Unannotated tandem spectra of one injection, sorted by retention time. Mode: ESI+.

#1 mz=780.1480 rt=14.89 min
188.006/5  283.261/4  399.387/4  451.246/4  507.419/4  553.416/8  568.439/7  568.824/5  780.158/100

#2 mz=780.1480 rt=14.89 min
399.362/47  496.314/47  533.637/33  576.014/53  621.605/47  653.196/35  677.786/53  680.467/68  699.688/33  780.137/100

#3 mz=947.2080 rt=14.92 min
189.054/8  331.994/4  512.163/3  595.396/6  738.581/4  947.200/100

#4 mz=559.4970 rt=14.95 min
161.025/60  519.431/100  519.454/44  524.354/42  541.472/49  543.093/51

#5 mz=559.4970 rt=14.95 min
175.031/27  181.954/27  245.079/27  283.216/29  519.424/25  519.446/100  533.278/27

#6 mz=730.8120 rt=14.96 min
85.072/26  192.937/21  241.018/49  261.175/22  311.875/21  496.323/31  564.953/25  577.353/25  641.385/40  678.423/100  730.819/98

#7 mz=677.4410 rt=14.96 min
149.102/31  256.228/33  362.353/29  402.297/29  426.277/26  506.986/27  558.439/74  575.965/27  594.962/30  677.441/100

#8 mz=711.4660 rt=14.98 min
371.915/44  399.214/46  427.405/44  545.313/46  606.954/44  609.410/100  630.955/44  701.655/51

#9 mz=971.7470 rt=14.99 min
86.063/6  322.172/8  469.460/9  682.487/6  828.920/6  845.561/8  971.734/100

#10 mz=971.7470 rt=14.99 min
592.016/9  595.678/18  857.620/4  971.741/100

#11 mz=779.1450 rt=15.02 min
107.090/4  127.152/5  458.269/8  461.341/4  515.423/6  553.334/4  682.453/4  697.500/4  705.571/6  731.143/4  739.126/5  739.471/4  764.612/4  779.152/100

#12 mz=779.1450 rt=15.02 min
336.884/4  454.018/3  579.356/8  615.968/3  626.922/6  750.487/3  779.155/100

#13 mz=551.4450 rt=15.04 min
299.307/33  365.177/38  439.212/32  482.854/100

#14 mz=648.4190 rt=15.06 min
197.088/70  255.236/50  269.237/47  269.246/52  270.264/100  398.184/52  409.062/50  445.197/47  501.078/52  512.865/75  586.018/75  626.911/60

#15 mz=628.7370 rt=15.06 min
89.065/100  133.088/31  226.943/24  267.124/25  289.087/25  289.116/26  311.259/27  355.159/22  415.257/24  415.272/30  495.167/25  542.989/86  551.035/49  583.897/24

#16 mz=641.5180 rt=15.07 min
387.029/62  470.317/92  519.966/100  557.194/45

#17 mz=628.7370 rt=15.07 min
133.084/62  175.076/83  177.125/100  203.031/79  288.886/35  289.915/46  336.187/35  357.061/38  416.274/65  424.421/40  501.148/63  589.467/48  601.298/38  605.048/58

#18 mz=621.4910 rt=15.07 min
90.113/13  275.166/12  487.283/14  561.238/23  575.402/26  581.296/15  621.488/100

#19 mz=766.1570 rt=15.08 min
115.076/36  219.066/34  247.045/42  323.116/38  334.212/92  507.962/36  618.110/100  692.918/34  749.197/36

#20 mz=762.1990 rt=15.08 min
223.081/33  281.057/84  282.061/70  283.047/100  284.048/59  344.019/33  355.070/41  356.075/55  373.102/45  430.092/47  431.097/29  432.092/28  505.110/51  507.128/50

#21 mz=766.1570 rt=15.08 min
165.929/34  403.231/34  404.412/100  409.253/64  444.174/38  465.414/75  480.381/47  548.929/40  549.178/38  567.886/41  660.504/38  681.451/34  682.092/34  706.144/38

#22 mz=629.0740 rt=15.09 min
281.249/40  311.217/28  335.978/29  371.219/56  374.076/28  415.261/57  505.328/26  506.240/25  513.162/58  546.945/25  590.015/49  623.796/100

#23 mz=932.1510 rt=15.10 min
115.081/14  295.222/4  313.018/4  590.523/4  727.021/10  762.065/4  782.511/4  835.878/4  850.979/5  879.747/4  932.146/100

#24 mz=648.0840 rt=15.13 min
255.230/85  256.244/62  283.262/100  397.048/59  401.283/53  428.072/59  517.678/53  521.093/59  568.564/85  574.483/62  607.392/97

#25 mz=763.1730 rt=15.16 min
224.095/5  233.180/6  256.252/5  283.052/9  293.145/6  343.002/4  415.028/5  417.054/8  507.109/10  508.086/5  582.705/5  585.011/5  758.508/5  763.183/100

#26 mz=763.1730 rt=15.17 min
175.138/5  281.034/3  283.039/3  284.040/3  284.052/3  286.041/3  344.009/3  345.260/3  360.083/10  490.191/4  551.340/4  697.457/3  718.694/3  763.182/100

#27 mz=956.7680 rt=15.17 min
99.078/8  243.187/6  264.170/5  294.170/5  308.860/4  505.341/8  673.481/4  853.585/4  909.734/4  956.760/100

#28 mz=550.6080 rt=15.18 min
161.017/49  238.217/64  296.293/46  303.087/51  343.063/54  357.142/100  383.159/62  383.177/95  495.277/46

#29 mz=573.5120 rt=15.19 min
462.264/20  533.455/100

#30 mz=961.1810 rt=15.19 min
385.168/7  541.848/7  715.735/9  744.830/5  767.541/8  778.232/9  795.857/8  875.135/6  916.896/6  953.457/6  961.168/100

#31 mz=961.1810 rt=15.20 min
326.959/50  601.522/75  708.435/50  783.291/65  885.122/45  919.635/48  928.533/100

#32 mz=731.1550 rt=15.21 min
90.977/3  133.086/4  133.095/5  182.969/5  249.069/3  305.186/3  490.348/5  615.440/3  648.967/3  726.755/4  731.161/100

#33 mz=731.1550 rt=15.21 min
347.094/3  359.233/2  560.998/3  597.214/3  601.419/3  611.362/4  648.929/3  731.157/100

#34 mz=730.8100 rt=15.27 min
107.975/100  222.110/74  430.257/47  510.880/95  564.968/47

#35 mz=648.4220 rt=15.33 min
180.896/69  291.244/78  315.156/62  535.392/56  563.308/62  588.071/75  621.378/100  633.379/69

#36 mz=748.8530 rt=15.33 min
233.935/68  255.166/65  321.031/53  422.038/53  446.277/100  466.271/88  466.805/74  550.457/53  566.419/56  612.408/59  680.078/97  680.480/94  703.549/88  743.492/65

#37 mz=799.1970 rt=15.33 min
231.103/30  510.175/27  511.129/22  699.115/31  757.966/31  779.833/37  794.859/42  799.187/100

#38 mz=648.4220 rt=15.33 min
120.004/69  226.952/58  269.246/56  289.133/64  333.287/56  419.009/56  496.821/100  606.278/50

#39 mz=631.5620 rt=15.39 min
221.088/19  268.154/25  268.875/31  345.139/21  363.045/19  395.169/24  415.108/22  419.370/24  457.071/26  483.383/19  631.556/100

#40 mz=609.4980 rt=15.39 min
174.974/40  255.173/38  275.116/100  282.284/90  355.040/38  436.996/38  535.327/46  569.397/96

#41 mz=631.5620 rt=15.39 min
220.162/77  309.281/70  350.256/100  474.993/42  574.828/42

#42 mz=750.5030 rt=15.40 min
105.075/3  157.106/4  175.132/4  283.264/4  447.301/5  479.916/4  567.372/5  601.990/3  750.507/100

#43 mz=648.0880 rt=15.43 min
198.993/6  262.248/7  349.245/6  398.203/7  424.416/6  467.008/6  602.505/8  603.309/8  648.090/100

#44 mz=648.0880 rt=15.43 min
212.963/79  219.090/69  261.970/69  281.146/100  291.159/66  491.102/83  607.521/62  610.355/62  646.116/62

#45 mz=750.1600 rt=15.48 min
60.057/77  193.934/46  231.154/51  354.892/51  362.899/49  419.060/49  491.162/56  496.425/54  504.395/54  517.309/100  607.281/92  663.471/54  665.420/69  706.322/87

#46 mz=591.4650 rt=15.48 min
189.006/86  226.955/83  234.891/57  495.264/100

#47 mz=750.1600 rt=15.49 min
89.068/25  214.136/25  233.177/27  522.306/29  608.409/32  663.423/23  663.441/23  668.947/23  731.430/23  745.110/38  750.160/100

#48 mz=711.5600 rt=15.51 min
159.996/21  280.186/33  301.175/32  407.044/18  484.350/25  610.407/28  610.432/47  611.389/19  666.453/65  666.478/40  667.465/17  667.499/16  670.467/33  711.557/100

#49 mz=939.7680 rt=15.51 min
210.078/4  279.087/5  279.163/7  342.175/5  418.286/7  451.071/13  539.247/4  547.338/4  626.553/5  689.164/7  855.485/4  898.663/4  938.024/5  939.762/100

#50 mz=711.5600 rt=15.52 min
364.085/4  425.131/5  553.340/7  553.356/8  574.944/5  609.373/5  609.408/8  610.376/5  649.397/5  665.476/10  666.450/8  666.490/11  667.458/7  711.570/100

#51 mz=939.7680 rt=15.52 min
185.118/6  247.096/12  278.946/5  321.221/5  337.884/11  416.286/7  596.284/10  867.559/7  902.564/5  939.772/100

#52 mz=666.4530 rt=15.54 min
223.139/47  390.255/36  393.149/41  441.205/49  504.332/34  553.334/100  609.420/42  610.392/76  610.410/53  610.431/45  611.393/36  617.016/37  620.440/70  653.444/37

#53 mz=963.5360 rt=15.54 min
301.071/14  301.142/5  479.312/9  537.151/5  685.441/100  686.436/26  686.463/13  687.435/7  689.294/7  930.616/6  934.909/12  955.131/5  963.535/10

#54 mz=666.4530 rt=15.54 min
301.181/31  335.211/25  351.724/31  409.071/27  475.582/43  496.266/48  496.974/32  497.272/38  501.419/32  554.347/58  609.399/75  610.402/100  611.395/34  615.540/31

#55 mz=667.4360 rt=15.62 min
162.910/80  323.072/44  360.340/59  425.163/49  450.410/68  455.733/44  476.770/59  554.331/46  555.333/51  611.412/49  621.381/100  626.984/56  641.084/66  660.539/49

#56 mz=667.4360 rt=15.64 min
267.146/50  291.086/67  396.136/50  434.752/53  452.154/67  459.143/56  476.832/100  498.317/61  558.943/97  574.869/56  583.973/92  607.799/53  634.863/86

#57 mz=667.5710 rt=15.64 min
176.135/13  245.999/23  397.118/40  473.449/13  505.358/18  566.959/14  656.184/14  667.569/100

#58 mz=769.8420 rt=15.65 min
157.095/33  166.086/41  208.920/43  461.321/34  486.417/100  525.279/52  634.410/34

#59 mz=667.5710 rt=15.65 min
274.026/48  312.306/100  336.009/100  399.079/65  454.134/50  525.353/62  544.659/60  593.325/62  615.908/90  641.935/73  655.511/45  662.461/62

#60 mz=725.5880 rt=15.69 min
685.438/100  686.438/13  725.591/13

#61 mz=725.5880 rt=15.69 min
685.418/34  685.441/100  686.456/11

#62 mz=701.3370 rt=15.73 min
368.263/20  567.416/19  587.551/25  620.983/100  633.472/32  672.093/20  674.479/26

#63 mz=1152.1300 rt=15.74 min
587.506/4  587.548/100  587.570/29  588.555/16  588.579/7  986.289/6

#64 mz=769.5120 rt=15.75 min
512.910/9  618.124/13  645.354/9  645.420/11  728.962/12  750.156/11  755.336/11  760.457/11  764.504/16  769.507/100

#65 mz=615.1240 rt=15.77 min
89.067/73  148.072/35  149.068/39  222.085/37  223.088/54  226.079/33  259.905/33  272.004/55  281.062/35  357.076/58  358.073/100  419.041/62  420.040/68  421.016/36

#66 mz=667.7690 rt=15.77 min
96.926/50  115.096/100  172.984/83  258.065/58  260.933/64  315.131/72  379.042/89  444.855/67  456.325/78  561.603/56  586.977/72  623.343/53  655.197/50

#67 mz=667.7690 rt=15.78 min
219.055/51  226.944/51  345.083/49  406.280/76  439.317/57  453.906/100  467.807/70  520.373/65  655.251/62

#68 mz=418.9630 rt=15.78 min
150.027/4  336.194/8  376.212/4  384.962/4  400.987/100  401.968/4  401.985/27  401.998/12

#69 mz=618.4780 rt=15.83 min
268.040/100  283.278/35  284.267/34  311.297/31  327.013/31  356.074/53  357.063/45  517.299/40  561.413/40

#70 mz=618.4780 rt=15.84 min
123.089/100  133.080/43  177.054/44  189.920/63  202.917/44  249.069/41  274.006/67  283.256/82  284.268/41  469.990/46  483.104/52  486.907/56  577.980/41  618.477/67

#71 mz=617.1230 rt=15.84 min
165.093/40  204.924/100  217.985/45  233.124/66  243.933/51  249.970/55  250.898/66  256.202/43  276.912/45  283.250/43  283.264/72  299.094/38  346.059/68  359.074/56

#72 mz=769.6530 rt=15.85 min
226.947/25  244.999/24  320.951/24  356.280/30  580.500/100  670.943/36  696.441/49  708.269/37  744.647/29  757.250/25

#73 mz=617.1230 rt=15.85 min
231.096/56  250.141/66  283.268/56  302.107/49  305.128/59  338.274/49  343.997/44  388.945/44  406.983/100  570.213/44  574.058/59  589.374/68

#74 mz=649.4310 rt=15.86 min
210.164/100  225.033/60  290.139/33  421.075/30  429.116/57  481.089/30  483.450/55  502.968/33  575.307/35

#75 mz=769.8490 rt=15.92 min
85.101/5  304.950/6  309.863/5  341.789/7  390.984/8  471.132/7  479.451/8  725.473/9  769.852/100

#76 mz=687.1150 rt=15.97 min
344.023/17  365.952/22  464.044/30  467.212/24  573.194/100  641.392/26  642.368/19  660.405/31  684.978/17

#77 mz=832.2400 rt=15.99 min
221.086/19  281.050/46  355.073/100  356.071/28  415.038/17  416.038/5  429.087/9  489.045/6  503.100/10  503.118/8  504.119/14  578.137/5  641.433/6  832.240/18

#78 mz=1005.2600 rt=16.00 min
260.011/93  433.096/93  578.697/67  858.982/89  924.975/100  987.747/100

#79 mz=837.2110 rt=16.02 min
190.995/100  282.057/73  342.012/69  356.070/69  356.085/69  357.075/92  406.920/73  433.095/85  447.004/73  566.568/77  667.488/69

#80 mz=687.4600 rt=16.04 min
133.085/93  359.078/67  398.785/63  419.291/93  581.465/100  644.323/70

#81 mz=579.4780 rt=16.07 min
115.015/56  189.044/50  216.838/53  241.005/58  301.084/56  302.257/100  412.961/50  512.225/50  531.441/64

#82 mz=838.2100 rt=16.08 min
117.085/5  173.154/4  222.092/5  357.064/4  358.119/5  359.070/4  373.093/5  532.908/6  541.103/5  705.468/5  756.967/8  803.577/6  807.625/5  838.202/100

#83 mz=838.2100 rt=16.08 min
115.108/3  276.929/3  344.078/3  357.090/4  359.061/4  420.855/3  565.945/3  581.122/4  628.535/7  649.206/3  689.501/5  749.367/3  809.544/3  838.205/100

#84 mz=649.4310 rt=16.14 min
81.072/13  217.049/13  227.062/20  283.974/12  286.969/14  328.004/13  353.858/16  377.243/19  426.308/14  609.533/17  647.490/12  649.432/100

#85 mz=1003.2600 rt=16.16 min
223.058/1  356.068/1  371.102/1  373.104/1  446.117/1  466.695/1  617.054/1  656.923/1  667.238/4  696.211/3  910.980/1  949.660/1  957.964/1  1003.249/100

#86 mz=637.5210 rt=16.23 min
97.063/74  184.989/71  243.942/100  264.016/94  280.839/62  364.977/71  416.030/56  460.287/59  597.743/91  607.364/53  631.928/88

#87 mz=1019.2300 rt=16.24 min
345.930/18  369.237/13  433.900/27  501.080/13  529.002/14  689.219/13  873.919/15  998.988/15  1019.217/100

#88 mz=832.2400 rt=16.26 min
221.080/8  221.093/9  281.049/25  281.063/8  282.051/6  355.072/100  356.072/14  356.085/8  415.038/5  429.091/15  503.110/9  504.115/6  577.127/5  832.244/24

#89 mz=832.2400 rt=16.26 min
221.087/17  221.100/5  281.043/6  281.054/17  355.070/100  356.071/21  429.093/9  503.109/7  832.239/24

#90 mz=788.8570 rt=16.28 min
175.954/48  349.187/48  447.135/64  482.793/55  575.898/43  641.133/43  661.479/55  683.660/57  692.448/48  772.270/79  773.563/50  788.853/100

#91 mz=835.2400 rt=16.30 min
221.085/54  281.049/30  282.063/26  283.051/67  295.104/26  355.065/35  355.078/45  356.060/24  356.079/44  357.070/68  358.072/27  506.114/21  753.971/31  835.234/100

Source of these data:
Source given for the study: cover crops
Preparation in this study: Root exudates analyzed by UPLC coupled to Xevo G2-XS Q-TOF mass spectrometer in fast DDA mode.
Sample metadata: material: root exudate
Study: CoverCrop RootExudates LCMS/MS DDA
Accession: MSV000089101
